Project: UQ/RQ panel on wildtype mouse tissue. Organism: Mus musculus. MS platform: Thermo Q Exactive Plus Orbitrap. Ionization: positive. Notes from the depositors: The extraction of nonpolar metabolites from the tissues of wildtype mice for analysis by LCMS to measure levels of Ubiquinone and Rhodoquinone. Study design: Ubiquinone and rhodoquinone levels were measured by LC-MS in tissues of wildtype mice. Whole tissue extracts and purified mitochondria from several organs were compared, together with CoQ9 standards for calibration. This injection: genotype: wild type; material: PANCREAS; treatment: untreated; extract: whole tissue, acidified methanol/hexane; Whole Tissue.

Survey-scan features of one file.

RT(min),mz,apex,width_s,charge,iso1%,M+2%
1.55,931.523,2.3e4,3,-,-,-
1.56,834.596,4.9e4,1,-,-,-
1.56,815.553,3.5e4,9,-,-,-
1.57,869.490,1.6e4,11,-,-,-
1.57,722.515,1.8e4,12,-,-,-
1.57,877.555,1.8e4,14,-,-,-
1.57,801.698,2.0e4,1,-,-,-
1.58,835.618,2.7e4,2,-,-,-
1.58,856.531,2.3e4,7,-,-,-
1.58,874.527,1.7e4,8,-,-,-
1.59,842.686,2.0e4,3,-,-,-
1.59,833.588,2.1e4,9,-,-,-
1.60,857.526,1.7e4,36,-,-,-
1.60,931.515,2.1e4,2,-,-,-
1.60,861.542,2.2e4,2,1,66,-
1.61,768.322,3.3e4,58,-,-,-
1.61,903.571,1.8e4,9,-,-,-
1.61,758.343,1.6e4,7,-,-,-
1.61,706.532,2.3e4,1,-,-,-
1.61,721.556,2.4e4,25,-,-,-
1.61,704.560,1.9e4,12,-,-,-
1.62,799.555,1.5e4,4,-,-,-
1.62,864.565,2.6e4,9,-,-,-
1.62,931.522,2.2e4,2,-,-,-
1.62,854.565,1.8e4,7,-,-,-
1.64,731.608,3.3e4,16,-,-,-
1.64,801.693,1.9e4,1,-,-,-
1.64,913.573,1.6e4,16,-,-,-
1.64,842.666,1.9e4,14,-,-,-
1.64,931.536,1.7e4,2,-,-,-
1.64,833.580,1.6e4,1,-,-,-
1.64,874.507,1.9e4,2,-,-,-
1.64,832.598,3.2e4,2,-,-,-
1.64,820.570,1.7e4,2,-,-,-
1.65,826.550,2.7e4,2,-,-,-
1.65,665.463,1.6e4,4,-,-,-
1.65,878.570,2.2e4,6,-,-,-
1.65,942.488,2.1e4,3,-,-,-
1.65,815.549,3.3e4,5,-,-,-
1.66,830.546,2.8e4,3,-,-,-
1.66,820.582,1.6e4,2,-,-,-
1.66,853.519,2.3e4,6,-,-,-
1.66,870.544,1.9e4,4,-,-,-
1.66,839.543,2.1e4,1,-,-,-
1.67,829.531,2.3e4,4,-,-,-
1.67,931.523,1.6e4,2,-,-,-
1.67,768.788,1.7e4,1,-,-,-
1.68,774.605,3.0e4,3,-,-,-
1.68,868.477,2.6e4,10,-,-,-
1.68,768.847,2.6e4,5,-,-,-
1.68,874.485,2.5e4,2,-,-,-
1.68,776.043,1.6e4,6,-,-,-
1.68,862.526,2.0e4,12,-,-,-
1.68,799.549,1.8e4,3,-,-,-
1.69,839.534,2.9e4,11,-,-,-
1.69,779.560,2.2e4,6,-,-,-
1.69,844.492,1.7e4,1,-,-,-
1.69,826.550,3.8e4,5,1,75,-
1.69,830.544,3.0e4,4,-,-,-
1.69,881.595,2.4e4,2,-,-,-
1.69,942.481,2.3e4,6,-,-,-
1.69,862.532,1.8e4,2,-,-,-
1.69,744.278,1.5e4,8,-,-,-
1.69,820.565,1.6e4,2,-,-,-
1.69,855.571,1.5e4,6,-,-,-
1.70,835.520,1.5e4,1,-,-,-
1.70,850.514,2.4e4,1,1,56,-
1.70,831.543,1.7e4,2,-,-,-
1.70,825.483,1.5e4,3,-,-,-
1.70,860.517,4.3e4,48,-,-,-
1.70,861.531,2.8e4,16,-,-,-
1.70,881.614,2.2e4,2,-,-,-
1.70,875.510,1.7e4,10,-,-,-
1.70,775.550,1.6e4,5,-,-,-
1.71,825.473,1.8e4,3,-,-,-
1.71,931.538,1.6e4,3,-,-,-
1.71,853.513,3.5e4,10,-,-,-
1.71,920.489,1.6e4,10,-,-,-
1.72,868.491,2.6e4,2,-,-,-
1.72,784.045,1.5e4,3,-,-,-
1.72,845.516,1.5e4,1,-,-,-
1.72,886.549,3.5e4,98,-,-,-
1.72,944.485,2.1e4,10,-,-,-
1.72,797.588,2.9e4,35,-,-,-
1.72,883.525,1.8e4,3,-,-,-
1.72,834.484,1.6e4,3,-,-,-
1.72,854.574,2.3e4,2,-,-,-
1.73,763.463,2.4e4,8,-,-,-
1.73,869.497,1.6e4,4,-,-,-
1.73,871.545,1.6e4,2,-,-,-
1.73,901.532,1.5e4,3,-,-,-
1.73,819.593,2.5e4,7,-,-,-
1.73,704.570,1.8e4,2,-,-,-
1.73,799.543,1.6e4,1,-,-,-
1.73,749.533,1.9e4,4,-,-,-
1.73,931.526,1.6e4,1,-,-,-
1.74,874.494,2.4e4,5,-,-,-
1.74,798.564,2.1e4,1,-,-,-
1.74,825.477,1.7e4,4,-,-,-
1.74,894.536,1.5e4,9,-,-,-
1.75,856.531,2.3e4,2,-,-,-
1.75,881.613,2.0e4,2,-,-,-
1.75,820.579,1.6e4,4,-,-,-
1.75,835.617,1.6e4,1,-,-,-
1.75,850.485,2.7e4,7,1,54,-
1.75,943.487,1.9e4,10,-,-,-
1.76,801.679,1.7e4,12,1,58,-
1.76,901.525,1.6e4,5,-,-,-
1.76,878.548,1.7e4,2,-,-,-
1.76,826.481,2.2e4,1,-,-,-
1.76,830.533,2.9e4,2,-,-,-
1.76,798.580,1.8e4,1,-,-,-
1.77,861.529,2.7e4,5,-,-,-
1.77,928.577,1.8e4,11,-,-,-
1.77,775.542,1.7e4,3,-,-,-
1.77,830.548,2.7e4,16,-,-,-
1.77,870.554,2.3e4,9,-,-,-
1.77,931.535,1.6e4,2,-,-,-
1.77,845.508,1.5e4,1,-,-,-
1.78,807.565,3.9e4,3,-,-,-
1.78,783.038,1.7e4,10,1,75,-
1.79,881.613,2.3e4,1,-,-,-
1.79,884.527,2.6e4,7,-,-,-
1.79,665.463,1.8e4,8,-,-,-
1.79,833.582,1.6e4,7,-,-,-
1.80,748.542,3.7e4,3,-,-,-
1.80,878.568,1.8e4,3,-,-,-
1.80,830.532,2.6e4,2,-,-,-
1.80,835.633,2.1e4,4,-,-,-
1.80,856.527,2.1e4,5,-,-,-
1.80,881.589,1.8e4,2,-,-,-
1.80,854.563,1.6e4,1,-,-,-
1.81,819.592,2.5e4,5,-,-,-
1.81,835.618,2.2e4,3,-,-,-
1.82,774.601,2.8e4,2,-,-,-
1.82,881.606,2.2e4,4,-,-,-
1.82,875.512,1.5e4,5,-,-,-
1.83,868.481,2.2e4,3,-,-,-
1.83,931.532,2.0e4,2,-,-,-
1.83,799.549,1.7e4,9,-,-,-
1.83,830.555,2.5e4,2,-,-,-
1.83,874.507,2.2e4,2,-,-,-
1.83,768.847,2.3e4,18,-,-,-
1.83,833.595,2.3e4,1,-,-,-
1.83,842.685,2.1e4,1,-,-,-
1.83,800.619,1.7e4,5,-,-,-
1.84,826.489,1.9e4,5,-,-,-
1.84,731.608,3.3e4,13,-,-,-
1.84,850.499,1.6e4,3,-,-,-
1.84,903.573,2.1e4,14,-,-,-
1.84,748.539,3.7e4,2,-,-,-
1.85,942.488,2.1e4,26,-,-,-
1.85,839.542,2.3e4,3,-,-,-
1.85,820.583,1.9e4,4,-,-,-
1.86,884.527,2.2e4,5,-,-,-
1.86,842.665,1.9e4,2,-,-,-
1.86,805.559,2.7e4,12,-,-,-
1.86,758.343,1.5e4,15,-,-,-
1.87,730.562,4.3e4,2,-,-,-
1.87,764.521,3.6e4,9,-,-,-
1.87,844.487,1.9e4,7,-,-,-
1.88,861.530,2.3e4,4,-,-,-
1.88,874.514,1.7e4,1,-,-,-
1.88,765.532,1.9e4,5,-,-,-
1.89,835.624,2.4e4,3,-,-,-
1.89,820.568,1.7e4,5,-,-,-
1.90,874.525,1.8e4,9,-,-,-
1.90,797.589,3.2e4,96,-,-,-
1.91,854.568,1.6e4,2,-,-,-
1.91,748.552,3.5e4,3,-,-,-
1.91,738.541,2.7e4,12,-,-,-
1.92,774.603,3.2e4,14,-,-,-
1.92,903.597,2.0e4,2,-,-,-
1.92,878.569,1.8e4,6,-,-,-
1.92,850.499,1.6e4,9,-,-,-
1.92,931.519,2.2e4,2,-,-,-
1.92,881.592,2.0e4,6,-,-,-
1.93,708.510,2.1e4,2,-,-,-
1.93,862.528,1.9e4,5,-,-,-
1.93,853.509,1.6e4,3,-,-,-
1.93,842.664,1.8e4,6,-,-,-
1.94,801.677,1.8e4,8,-,-,-
1.94,815.555,3.1e4,34,-,-,-
1.94,912.557,2.1e4,14,-,-,-
1.95,839.547,2.2e4,7,-,-,-
1.95,835.623,2.3e4,1,-,-,-
1.96,768.322,1.8e4,1,-,-,-
1.96,800.630,1.7e4,3,-,-,-
1.96,722.513,1.7e4,24,-,-,-
1.96,913.578,1.6e4,11,-,-,-
1.96,843.516,1.5e4,8,-,-,-
1.96,779.568,2.4e4,22,-,-,-
1.96,877.557,2.1e4,15,-,-,-
1.97,731.603,3.2e4,3,-,-,-
1.97,842.513,2.2e4,6,-,-,-
1.97,799.549,1.6e4,15,-,-,-
1.97,868.494,1.6e4,14,-,-,-
1.97,834.596,4.7e4,3,-,-,-
1.98,878.569,1.8e4,4,-,-,-
1.98,931.516,1.9e4,2,-,-,-
1.98,854.573,1.8e4,4,-,-,-
1.98,928.581,1.5e4,9,-,-,-
1.99,864.560,2.6e4,14,-,-,-
1.99,835.631,2.3e4,2,-,-,-
1.99,802.549,1.6e4,3,-,-,-
2.00,764.519,4.1e4,11,-,-,-
2.00,801.697,2.2e4,4,-,-,-
2.00,877.556,2.0e4,2,-,-,-
2.00,798.580,2.0e4,1,-,-,-
2.00,749.537,1.7e4,3,-,-,-
2.00,907.615,3.2e4,33,-,-,-
2.00,839.536,2.5e4,2,-,-,-
2.00,835.620,2.2e4,2,-,-,-
2.01,884.526,2.1e4,9,-,-,-
2.01,800.621,1.9e4,4,-,-,-
2.01,704.555,2.6e4,17,-,-,-
2.02,903.578,2.4e4,1,-,-,-
2.02,829.518,1.6e4,8,-,-,-
2.02,834.595,4.8e4,3,-,-,-
2.03,819.589,3.0e4,19,-,-,-
2.03,765.532,2.3e4,14,-,-,-
2.03,835.629,2.2e4,1,-,-,-
2.03,744.333,2.1e4,61,-,-,-
2.03,877.571,2.0e4,2,-,-,-
2.03,832.591,4.3e4,30,-,-,-
2.03,748.561,3.8e4,1,-,-,-
2.03,931.512,2.0e4,2,-,-,-
2.03,856.527,1.6e4,9,-,-,-
2.04,877.558,2.1e4,3,-,-,-
2.04,874.532,1.9e4,2,-,-,-
2.04,850.495,1.5e4,2,-,-,-
2.04,805.557,2.8e4,10,-,-,-
2.04,903.592,2.3e4,1,-,-,-
2.04,839.551,2.3e4,2,-,-,-
2.04,854.570,1.6e4,7,-,-,-
2.05,860.517,4.0e4,113,-,-,-
2.05,861.531,2.3e4,11,-,-,-
2.05,842.526,2.0e4,5,-,-,-
2.05,631.558,1.7e4,33,-,-,-
2.06,757.557,2.5e4,20,-,-,-
2.06,831.552,1.5e4,4,-,-,-
2.06,731.608,3.4e4,10,-,-,-
2.07,802.553,1.7e4,1,-,-,-
2.07,798.583,1.9e4,1,-,-,-
2.07,801.677,1.6e4,5,-,-,-
2.07,883.531,1.5e4,2,-,-,-
2.08,774.599,3.0e4,2,-,-,-
2.08,768.321,1.5e4,2,-,-,-
2.08,828.509,3.6e4,11,-,-,-
2.08,834.595,4.3e4,1,-,-,-
2.08,864.557,2.2e4,3,-,-,-
2.08,748.560,3.6e4,2,-,-,-
2.08,779.577,2.1e4,3,-,-,-
2.09,843.673,1.7e4,48,-,-,-
2.09,862.536,1.6e4,26,-,-,-
2.09,850.500,1.5e4,7,-,-,-
2.10,881.609,2.3e4,3,-,-,-
2.10,874.522,1.6e4,3,-,-,-
2.10,749.534,1.6e4,1,-,-,-
2.10,865.571,1.5e4,17,-,-,-
2.10,768.847,1.8e4,2,-,-,-
2.10,848.550,1.7e4,1,-,-,-
2.10,844.489,1.7e4,5,-,-,-
2.10,832.245,1.6e4,46,-,-,-
2.10,830.548,2.6e4,22,-,-,-
2.10,861.531,2.3e4,3,-,-,-
2.10,877.568,1.8e4,1,-,-,-
2.10,800.635,1.7e4,2,-,-,-
2.11,834.620,4.9e4,1,-,-,-
2.11,798.547,2.2e4,1,-,-,-
2.11,857.524,1.6e4,11,-,-,-
2.11,744.778,2.1e4,69,-,-,-
2.12,757.554,2.5e4,4,-,-,-
2.12,877.559,1.6e4,1,-,-,-
2.12,842.523,2.1e4,1,-,-,-
2.12,829.519,1.5e4,5,-,-,-
2.13,801.694,2.3e4,2,-,-,-
2.13,881.613,2.1e4,3,-,-,-
2.13,820.578,2.1e4,12,-,-,-
2.13,848.542,1.6e4,4,-,-,-
2.13,842.686,2.6e4,2,-,-,-
2.13,738.539,2.5e4,12,-,-,-
2.13,749.531,1.7e4,1,-,-,-
2.13,748.562,3.3e4,2,-,-,-
2.13,839.547,2.1e4,2,-,-,-
2.13,877.572,1.8e4,2,-,-,-
2.13,800.621,1.6e4,3,-,-,-
2.14,757.562,2.0e4,1,-,-,-
2.14,878.568,1.8e4,7,-,-,-
2.14,774.610,3.2e4,2,-,-,-
2.14,805.560,2.3e4,21,-,-,-
2.14,844.483,1.7e4,4,-,-,-
2.15,874.529,1.6e4,3,-,-,-
2.15,890.585,2.9e4,142,1,31,-
2.15,903.592,2.3e4,2,-,-,-
2.15,798.556,2.2e4,2,-,-,-
2.15,835.619,2.0e4,2,-,-,-
2.15,801.677,1.9e4,2,-,-,-
2.16,842.685,2.3e4,6,-,-,-
2.17,903.576,2.0e4,2,-,-,-
2.17,757.547,2.2e4,1,-,-,-
2.17,744.832,2.4e4,79,-,-,-
2.17,801.696,2.2e4,2,-,-,-
2.17,721.557,2.0e4,59,-,-,-
2.18,708.509,2.5e4,13,-,-,-
2.18,665.462,1.7e4,6,-,-,-
2.18,854.575,1.6e4,2,-,-,-
2.19,680.478,2.1e4,3,1,50,-
2.19,868.484,1.6e4,2,-,-,-
2.19,801.681,1.8e4,1,-,-,-
2.20,798.539,2.1e4,2,-,-,-
2.20,903.587,2.4e4,2,-,-,-
2.20,928.581,1.5e4,19,-,-,-
2.21,748.552,3.6e4,3,-,-,-
2.21,881.591,1.6e4,2,-,-,-
2.22,850.500,1.5e4,7,-,-,-
2.22,842.511,2.0e4,4,1,71,-
2.22,842.526,1.7e4,2,1,80,-
2.22,834.596,4.4e4,2,-,-,-
2.22,801.677,1.6e4,1,-,-,-
2.23,835.629,2.3e4,3,-,-,-
2.23,839.546,1.9e4,5,-,-,-
2.24,779.581,2.1e4,2,-,-,-
2.24,878.569,1.8e4,9,-,-,-
2.24,801.696,2.2e4,1,-,-,-
2.24,749.535,1.9e4,24,-,-,-
2.25,844.488,1.6e4,4,-,-,-
2.25,942.489,1.6e4,4,-,-,-
2.26,900.553,1.6e4,24,-,-,-
2.26,865.574,1.6e4,7,-,-,-
2.26,903.592,2.2e4,2,-,-,-
2.26,874.529,1.7e4,12,-,-,-
2.27,835.631,2.0e4,3,-,-,-
2.27,931.534,1.9e4,5,-,-,-
2.27,834.621,4.9e4,5,-,-,-
2.28,600.502,2.0e4,43,-,-,-
2.28,854.568,1.5e4,8,-,-,-
2.28,744.278,2.4e4,91,-,-,-
2.28,903.574,2.2e4,1,-,-,-
2.28,801.695,2.2e4,2,-,-,-
2.28,852.513,2.1e4,4,-,-,-
2.28,839.544,2.0e4,2,-,-,-
2.28,848.546,1.6e4,2,-,-,-
2.28,859.528,4.9e4,191,-,-,-
2.28,834.595,4.7e4,9,-,-,-
2.28,802.548,2.1e4,3,-,-,-
2.29,801.678,1.7e4,5,-,-,-
2.29,884.526,1.9e4,15,-,-,-
2.29,842.666,1.8e4,2,-,-,-
2.29,722.505,1.7e4,2,-,-,-
2.29,600.509,2.3e4,2,-,-,-
2.29,800.623,1.6e4,4,-,-,-
2.30,798.549,1.9e4,2,-,-,-
2.30,931.518,2.0e4,3,-,-,-
2.30,738.546,1.9e4,1,-,-,-
2.30,877.561,2.2e4,5,-,-,-
2.30,765.534,1.7e4,19,-,-,-
2.32,748.561,3.3e4,2,-,-,-
2.32,738.538,2.1e4,12,-,-,-
2.32,820.574,1.8e4,3,-,-,-
2.32,927.520,1.5e4,27,-,-,-
2.32,861.536,2.4e4,24,-,-,-
2.32,798.580,1.8e4,3,-,-,-
2.34,877.568,2.1e4,6,-,-,-
2.34,881.593,1.8e4,7,-,-,-
2.34,931.528,1.6e4,2,-,-,-
2.35,842.510,2.0e4,2,-,-,-
2.35,835.627,2.2e4,4,-,-,-
2.35,852.518,1.8e4,2,-,-,-
2.35,731.606,3.0e4,18,-,-,-
2.35,802.538,2.0e4,2,-,-,-
2.36,864.555,2.1e4,4,-,-,-
2.36,820.571,2.0e4,2,-,-,-
2.36,878.570,1.8e4,4,-,-,-
2.36,842.665,1.8e4,4,-,-,-
2.36,748.562,3.2e4,6,-,-,-
2.37,722.512,1.5e4,6,-,-,-
2.37,774.554,3.1e4,3,-,-,-
2.38,764.516,3.4e4,15,-,-,-
2.38,839.557,2.1e4,5,-,-,-
2.38,839.539,2.0e4,1,-,-,-
2.39,600.509,1.9e4,1,-,-,-
2.39,799.548,1.5e4,3,-,-,-
2.39,933.536,1.5e4,2,-,-,-
2.39,828.508,3.4e4,22,-,-,-
2.39,798.583,1.9e4,3,-,-,-
2.39,844.484,1.6e4,6,-,-,-
2.39,820.582,2.0e4,5,-,-,-
2.40,852.510,2.0e4,9,-,-,-
2.40,942.491,1.6e4,30,-,-,-
2.41,903.591,2.4e4,9,-,-,-
2.41,865.572,1.9e4,6,-,-,-
2.41,928.582,1.5e4,20,-,-,-
2.42,835.618,2.3e4,3,-,-,-
2.42,839.552,1.9e4,3,-,-,-
2.42,931.534,1.8e4,3,-,-,-
2.42,749.519,2.3e4,1,-,-,-
2.42,878.583,2.2e4,2,-,-,-
2.43,765.533,1.6e4,8,-,-,-
2.43,907.616,2.8e4,12,-,-,-
